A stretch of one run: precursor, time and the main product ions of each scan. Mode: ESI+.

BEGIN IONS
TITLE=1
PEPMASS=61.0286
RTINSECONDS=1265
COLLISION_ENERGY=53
61.0289 100
55.4875 11
57.0822 10
50.1178 10
END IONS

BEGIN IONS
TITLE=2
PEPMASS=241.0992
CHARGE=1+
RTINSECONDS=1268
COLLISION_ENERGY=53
127.0127 100
128.0162 85
241.1012 44
89.0391 26
199.2054 25
119.8711 22
111.8937 21
105.9796 21
60.9171 19
END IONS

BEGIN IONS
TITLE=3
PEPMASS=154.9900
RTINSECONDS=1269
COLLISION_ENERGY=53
114.0913 100
121.5545 78
59.4659 68
82.7639 67
54.9654 54
58.7539 51
END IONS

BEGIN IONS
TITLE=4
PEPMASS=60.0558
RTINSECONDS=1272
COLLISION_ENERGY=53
60.0561 100
60.0813 25
60.0449 23
END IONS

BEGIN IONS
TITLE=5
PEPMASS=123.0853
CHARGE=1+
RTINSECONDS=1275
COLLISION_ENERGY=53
96.0447 100
80.0497 83
96.0719 33
78.0341 24
END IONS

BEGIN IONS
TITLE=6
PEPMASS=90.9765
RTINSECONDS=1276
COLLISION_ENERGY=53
73.0843 100
54.9913 57
79.2236 53
50.0396 46
END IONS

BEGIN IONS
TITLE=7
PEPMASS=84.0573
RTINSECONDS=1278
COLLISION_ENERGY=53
56.0500 100
59.1150 20
END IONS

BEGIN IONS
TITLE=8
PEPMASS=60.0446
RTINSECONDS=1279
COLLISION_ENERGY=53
60.0561 100
60.0812 30
60.0449 23
END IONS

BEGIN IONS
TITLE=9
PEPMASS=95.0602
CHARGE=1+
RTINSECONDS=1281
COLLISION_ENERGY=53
54.0344 100
95.0607 9
END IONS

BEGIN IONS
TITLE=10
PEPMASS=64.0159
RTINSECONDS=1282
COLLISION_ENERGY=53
64.0185 100
52.0681 46
END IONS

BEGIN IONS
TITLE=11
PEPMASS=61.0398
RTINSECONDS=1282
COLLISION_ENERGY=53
61.0401 100
61.0289 16
61.0846 4
END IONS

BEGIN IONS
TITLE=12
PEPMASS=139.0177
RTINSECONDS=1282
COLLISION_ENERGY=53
56.9652 100
116.9500 91
73.0033 87
56.0834 73
END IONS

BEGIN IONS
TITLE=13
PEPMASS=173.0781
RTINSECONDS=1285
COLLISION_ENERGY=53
173.0792 100
86.0969 69
78.9325 52
79.9678 47
54.9014 44
END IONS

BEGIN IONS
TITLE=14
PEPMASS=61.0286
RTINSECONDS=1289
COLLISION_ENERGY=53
50.3356 100
END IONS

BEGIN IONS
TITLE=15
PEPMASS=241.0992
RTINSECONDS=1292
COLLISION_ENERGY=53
127.0125 100
128.0160 99
241.0995 26
186.1638 23
95.9967 18
END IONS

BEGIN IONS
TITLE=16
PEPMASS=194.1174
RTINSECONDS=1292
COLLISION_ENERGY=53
107.0496 100
135.0446 50
194.1184 41
95.0494 31
149.0606 24
END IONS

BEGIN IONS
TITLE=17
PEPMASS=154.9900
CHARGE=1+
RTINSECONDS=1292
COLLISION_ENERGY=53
72.9372 100
113.2178 81
115.7058 78
72.1596 75
79.3924 72
99.1662 70
89.7410 67
58.5669 60
51.5919 55
END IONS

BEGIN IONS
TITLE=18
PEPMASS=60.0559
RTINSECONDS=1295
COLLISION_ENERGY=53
60.0561 100
60.0813 30
60.0449 23
END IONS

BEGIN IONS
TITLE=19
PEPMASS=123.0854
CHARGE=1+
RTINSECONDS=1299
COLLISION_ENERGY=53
96.0448 100
80.0498 83
97.0778 33
76.9872 22
END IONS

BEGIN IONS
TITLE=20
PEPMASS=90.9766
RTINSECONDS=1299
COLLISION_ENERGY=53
73.0844 100
76.7417 54
54.0537 51
57.6439 50
50.0939 45
50.2862 40
END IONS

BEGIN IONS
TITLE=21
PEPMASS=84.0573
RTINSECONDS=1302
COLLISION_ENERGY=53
56.0500 100
58.9819 37
51.0648 32
53.9803 27
END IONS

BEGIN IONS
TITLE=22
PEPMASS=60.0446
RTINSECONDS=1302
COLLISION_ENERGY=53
60.0561 100
60.0813 27
60.0449 23
END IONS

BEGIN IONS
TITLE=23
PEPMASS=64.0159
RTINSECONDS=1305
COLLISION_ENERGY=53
61.1759 100
54.7629 86
END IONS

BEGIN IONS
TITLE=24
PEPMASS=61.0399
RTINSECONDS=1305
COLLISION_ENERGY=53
61.0401 100
56.6226 2
56.6843 2
51.2845 2
58.0764 2
END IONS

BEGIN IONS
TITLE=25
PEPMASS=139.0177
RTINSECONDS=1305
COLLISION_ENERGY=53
95.3403 100
80.0025 99
64.1180 92
59.9974 87
53.7661 84
94.7727 82
63.1634 81
END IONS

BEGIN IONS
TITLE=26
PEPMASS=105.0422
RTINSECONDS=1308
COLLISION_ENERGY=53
60.0812 100
END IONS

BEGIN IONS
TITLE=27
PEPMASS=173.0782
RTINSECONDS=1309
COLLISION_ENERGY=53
173.0792 100
86.0967 69
91.9500 37
END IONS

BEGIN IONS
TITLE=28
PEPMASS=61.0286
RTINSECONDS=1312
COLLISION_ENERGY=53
61.0289 100
58.6742 11
END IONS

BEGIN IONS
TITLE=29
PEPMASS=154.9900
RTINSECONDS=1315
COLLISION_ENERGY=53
114.0920 100
72.9375 66
91.9530 58
132.1485 50
138.1284 48
END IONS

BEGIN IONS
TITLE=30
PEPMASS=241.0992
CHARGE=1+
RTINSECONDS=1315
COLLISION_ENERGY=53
128.0162 100
127.0126 76
100.9970 27
91.9500 24
END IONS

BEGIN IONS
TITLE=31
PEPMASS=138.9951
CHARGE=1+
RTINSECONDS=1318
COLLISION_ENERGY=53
103.2277 100
107.2675 93
60.4852 91
END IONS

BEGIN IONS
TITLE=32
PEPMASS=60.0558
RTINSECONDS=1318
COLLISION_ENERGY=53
60.0561 100
60.0813 27
60.0449 22
END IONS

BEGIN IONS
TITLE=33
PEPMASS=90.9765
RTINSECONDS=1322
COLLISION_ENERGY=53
73.0844 100
67.4380 39
72.4235 38
END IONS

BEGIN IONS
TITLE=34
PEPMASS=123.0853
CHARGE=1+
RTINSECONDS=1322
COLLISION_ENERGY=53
96.0449 100
80.0497 77
119.7860 28
END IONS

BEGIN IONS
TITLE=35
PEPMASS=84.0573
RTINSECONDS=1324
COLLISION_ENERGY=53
56.0500 100
END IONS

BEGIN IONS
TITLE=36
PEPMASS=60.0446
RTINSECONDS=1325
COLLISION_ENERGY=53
60.0561 100
60.0813 28
60.0449 25
END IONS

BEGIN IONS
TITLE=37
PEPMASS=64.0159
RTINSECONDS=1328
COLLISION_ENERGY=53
60.0697 100
56.9323 93
END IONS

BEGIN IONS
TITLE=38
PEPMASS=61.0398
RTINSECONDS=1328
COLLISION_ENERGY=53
61.0401 100
52.4649 2
51.5148 1
END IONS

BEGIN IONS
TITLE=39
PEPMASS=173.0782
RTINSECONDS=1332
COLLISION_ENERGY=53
173.0801 100
86.0970 86
120.9803 64
147.0570 61
66.9123 61
52.9529 59
89.8975 53
END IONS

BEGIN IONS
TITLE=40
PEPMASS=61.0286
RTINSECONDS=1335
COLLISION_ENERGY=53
61.0290 100
55.7482 11
END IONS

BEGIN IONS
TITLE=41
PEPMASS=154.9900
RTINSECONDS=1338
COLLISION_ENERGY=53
91.9489 100
74.7537 99
110.5248 96
58.4184 89
144.3669 88
74.8940 85
90.8157 82
61.6655 74
END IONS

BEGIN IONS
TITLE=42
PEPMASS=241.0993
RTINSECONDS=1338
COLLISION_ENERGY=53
127.0128 100
128.0163 71
129.0664 20
91.9509 19
END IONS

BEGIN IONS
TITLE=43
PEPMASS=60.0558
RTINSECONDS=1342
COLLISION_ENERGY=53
60.0561 100
60.0813 26
60.0449 22
END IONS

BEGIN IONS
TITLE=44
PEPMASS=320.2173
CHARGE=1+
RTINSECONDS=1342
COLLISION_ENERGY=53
84.0810 100
202.9881 61
72.0814 53
142.1214 51
165.0386 49
80.0890 48
98.0518 46
60.0251 38
END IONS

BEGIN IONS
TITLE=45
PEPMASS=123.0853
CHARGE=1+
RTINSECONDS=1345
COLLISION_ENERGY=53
96.0445 100
80.0497 41
97.0784 23
105.8941 22
END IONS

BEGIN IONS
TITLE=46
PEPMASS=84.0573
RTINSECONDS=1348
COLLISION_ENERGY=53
56.0500 100
63.0323 37
END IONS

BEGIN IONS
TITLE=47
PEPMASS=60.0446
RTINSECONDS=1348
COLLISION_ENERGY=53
60.0561 100
60.0813 30
60.0449 23
END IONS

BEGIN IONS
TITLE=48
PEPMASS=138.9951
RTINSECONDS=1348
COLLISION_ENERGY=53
80.9749 100
98.3490 92
127.8755 91
75.8353 80
50.1120 78
53.5710 72
END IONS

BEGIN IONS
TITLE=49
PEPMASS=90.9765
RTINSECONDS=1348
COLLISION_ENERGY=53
73.0845 100
88.1218 98
58.0994 77
63.7056 74
58.8071 72
55.8272 69
END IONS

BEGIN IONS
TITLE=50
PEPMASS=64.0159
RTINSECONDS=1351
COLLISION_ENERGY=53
64.0184 100
61.1066 74
50.1911 74
END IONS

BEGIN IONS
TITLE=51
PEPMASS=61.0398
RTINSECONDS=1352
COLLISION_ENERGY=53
61.0401 100
58.9808 2
51.3043 2
END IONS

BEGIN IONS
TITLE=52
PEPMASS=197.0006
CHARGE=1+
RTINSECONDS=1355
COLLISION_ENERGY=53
72.9374 100
89.6002 38
162.1132 36
62.8649 35
104.6991 33
END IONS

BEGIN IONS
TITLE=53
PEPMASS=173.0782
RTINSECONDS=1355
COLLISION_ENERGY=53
86.0966 100
173.0800 73
135.1141 64
53.9390 56
END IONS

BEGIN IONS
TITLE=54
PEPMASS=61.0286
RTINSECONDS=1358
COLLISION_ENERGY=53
61.0290 100
55.4620 11
END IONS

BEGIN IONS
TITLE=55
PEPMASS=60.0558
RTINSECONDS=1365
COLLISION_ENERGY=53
60.0561 100
60.0813 28
60.0449 21
END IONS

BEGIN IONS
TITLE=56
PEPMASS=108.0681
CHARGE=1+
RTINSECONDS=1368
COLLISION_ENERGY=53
83.0219 100
61.8676 99
63.3725 87
94.1405 86
72.9740 82
72.3260 79
END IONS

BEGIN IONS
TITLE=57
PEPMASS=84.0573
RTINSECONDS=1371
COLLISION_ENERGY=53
56.0500 100
53.0028 18
END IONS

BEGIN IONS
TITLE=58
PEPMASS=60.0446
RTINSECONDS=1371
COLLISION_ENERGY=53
60.0561 100
60.0813 29
60.0449 20
END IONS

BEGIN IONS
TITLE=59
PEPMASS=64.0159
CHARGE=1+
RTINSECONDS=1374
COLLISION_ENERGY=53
61.3877 100
52.7795 99
END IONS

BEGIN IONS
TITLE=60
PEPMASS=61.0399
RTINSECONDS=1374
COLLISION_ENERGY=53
61.0401 100
52.4971 2
51.0325 1
END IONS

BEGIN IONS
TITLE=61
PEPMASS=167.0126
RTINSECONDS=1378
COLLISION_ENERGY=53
126.0191 100
56.9654 99
84.9599 98
65.7166 85
132.4911 83
68.5096 80
68.6328 70
END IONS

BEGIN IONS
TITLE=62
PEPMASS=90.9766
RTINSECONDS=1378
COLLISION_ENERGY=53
73.0844 100
82.5281 66
74.5331 57
65.1216 54
84.5621 54
52.1014 53
END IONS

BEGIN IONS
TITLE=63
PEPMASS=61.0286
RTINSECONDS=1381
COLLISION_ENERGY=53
61.0289 100
56.8244 11
END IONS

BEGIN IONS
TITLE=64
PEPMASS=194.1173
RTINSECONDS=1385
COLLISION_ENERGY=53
107.0494 100
135.0444 46
194.1180 24
70.9582 21
149.0602 19
95.0496 18
58.0655 16
END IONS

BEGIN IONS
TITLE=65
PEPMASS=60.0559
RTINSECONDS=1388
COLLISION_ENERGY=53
60.0561 100
60.0813 27
60.0449 23
END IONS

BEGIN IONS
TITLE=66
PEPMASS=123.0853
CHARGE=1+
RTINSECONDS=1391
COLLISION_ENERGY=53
96.0446 100
80.0498 72
69.0611 36
86.7234 30
53.1901 28
55.7438 23
END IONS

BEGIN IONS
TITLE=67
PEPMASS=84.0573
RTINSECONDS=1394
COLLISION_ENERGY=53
56.0501 100
END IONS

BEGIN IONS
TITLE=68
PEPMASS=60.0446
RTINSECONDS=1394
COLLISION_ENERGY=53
60.0562 100
60.0813 28
60.0449 23
END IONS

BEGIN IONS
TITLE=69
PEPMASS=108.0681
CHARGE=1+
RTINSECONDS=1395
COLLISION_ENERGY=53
91.9506 100
80.4971 75
END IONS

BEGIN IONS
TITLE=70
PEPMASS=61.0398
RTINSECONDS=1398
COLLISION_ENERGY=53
61.0401 100
53.7425 2
50.0915 2
END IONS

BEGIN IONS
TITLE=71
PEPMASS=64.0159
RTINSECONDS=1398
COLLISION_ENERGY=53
64.0186 100
51.9202 71
END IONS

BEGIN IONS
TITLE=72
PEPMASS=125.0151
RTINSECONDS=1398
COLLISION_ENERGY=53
125.1080 100
125.0156 79
125.0714 60
125.0928 30
END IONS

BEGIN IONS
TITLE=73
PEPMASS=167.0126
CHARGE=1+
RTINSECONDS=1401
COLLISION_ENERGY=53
126.0193 100
84.9604 93
83.9586 75
84.0848 68
END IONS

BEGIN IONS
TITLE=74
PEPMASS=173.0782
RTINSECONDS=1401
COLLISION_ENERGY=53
173.0784 100
139.1410 48
86.0966 45
106.0119 37
END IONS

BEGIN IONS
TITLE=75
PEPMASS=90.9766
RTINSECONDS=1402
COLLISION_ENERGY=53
73.0844 100
57.9211 72
74.2871 65
78.3893 57
71.9436 51
71.1287 47
END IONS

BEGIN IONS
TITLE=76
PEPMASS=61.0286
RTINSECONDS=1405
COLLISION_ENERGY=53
61.0289 100
56.9890 11
58.8571 10
END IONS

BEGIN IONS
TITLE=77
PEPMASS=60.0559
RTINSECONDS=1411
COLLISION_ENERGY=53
60.0561 100
60.0813 29
60.0449 23
END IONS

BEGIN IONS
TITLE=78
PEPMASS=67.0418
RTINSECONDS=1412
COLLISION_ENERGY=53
61.6891 100
END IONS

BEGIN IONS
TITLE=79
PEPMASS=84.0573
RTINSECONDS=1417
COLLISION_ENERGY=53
56.0499 100
63.4402 43
69.4707 38
80.6387 37
53.4631 31
51.8577 26
END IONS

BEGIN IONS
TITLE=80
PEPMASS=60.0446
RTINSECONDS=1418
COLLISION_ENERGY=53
60.0561 100
60.0813 30
60.0449 24
END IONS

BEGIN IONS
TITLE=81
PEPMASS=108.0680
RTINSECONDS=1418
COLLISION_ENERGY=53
80.3648 100
73.3056 96
61.9818 96
50.7359 94
76.2237 91
67.7060 89
59.4784 85
END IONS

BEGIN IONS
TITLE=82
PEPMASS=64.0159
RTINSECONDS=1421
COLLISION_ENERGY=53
57.4756 100
56.0897 92
64.0187 90
53.9790 88
61.0206 84
END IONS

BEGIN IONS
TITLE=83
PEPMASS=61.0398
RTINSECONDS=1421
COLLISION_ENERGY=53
61.0401 100
57.8764 2
53.3605 2
END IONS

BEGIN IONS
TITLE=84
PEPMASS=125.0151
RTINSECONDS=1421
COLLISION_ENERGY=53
125.0157 100
97.0766 78
END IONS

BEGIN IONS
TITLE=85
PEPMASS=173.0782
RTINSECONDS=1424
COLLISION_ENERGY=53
173.0791 100
86.0966 62
84.0511 53
91.9486 49
END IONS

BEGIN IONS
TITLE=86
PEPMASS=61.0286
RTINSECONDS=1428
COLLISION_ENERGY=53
61.0401 100
61.0289 15
61.0845 5
61.0623 2
END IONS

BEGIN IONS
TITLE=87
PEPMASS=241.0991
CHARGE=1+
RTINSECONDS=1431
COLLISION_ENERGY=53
128.0161 100
127.0128 82
241.1004 46
198.9245 27
180.1337 25
82.9266 25
END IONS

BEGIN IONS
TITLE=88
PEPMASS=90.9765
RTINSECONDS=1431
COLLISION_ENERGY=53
73.0842 100
84.9712 96
79.1703 93
55.8124 79
52.1424 65
62.4857 63
51.4357 62
END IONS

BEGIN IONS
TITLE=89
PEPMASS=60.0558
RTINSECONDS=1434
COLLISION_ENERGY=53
60.0561 100
60.0812 29
60.0448 22
END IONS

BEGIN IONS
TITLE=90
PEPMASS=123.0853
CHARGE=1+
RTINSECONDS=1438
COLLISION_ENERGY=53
96.0447 100
80.0497 96
53.0391 35
66.2417 29
50.1761 23
END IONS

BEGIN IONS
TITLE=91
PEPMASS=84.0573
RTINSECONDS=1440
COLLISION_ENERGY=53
56.0500 100
84.0566 26
END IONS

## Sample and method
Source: Rattus norvegicus
MS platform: Thermo Q Exactive Orbitrap
Treatment: vehicle (saline)
Health: control (group housed)
Material: serum
Time: 3 weeks treatment
This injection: chromatography: HILIC; SeQuant ZIC-HILIC (150 x 2.1mm,5um); group: Control
Study: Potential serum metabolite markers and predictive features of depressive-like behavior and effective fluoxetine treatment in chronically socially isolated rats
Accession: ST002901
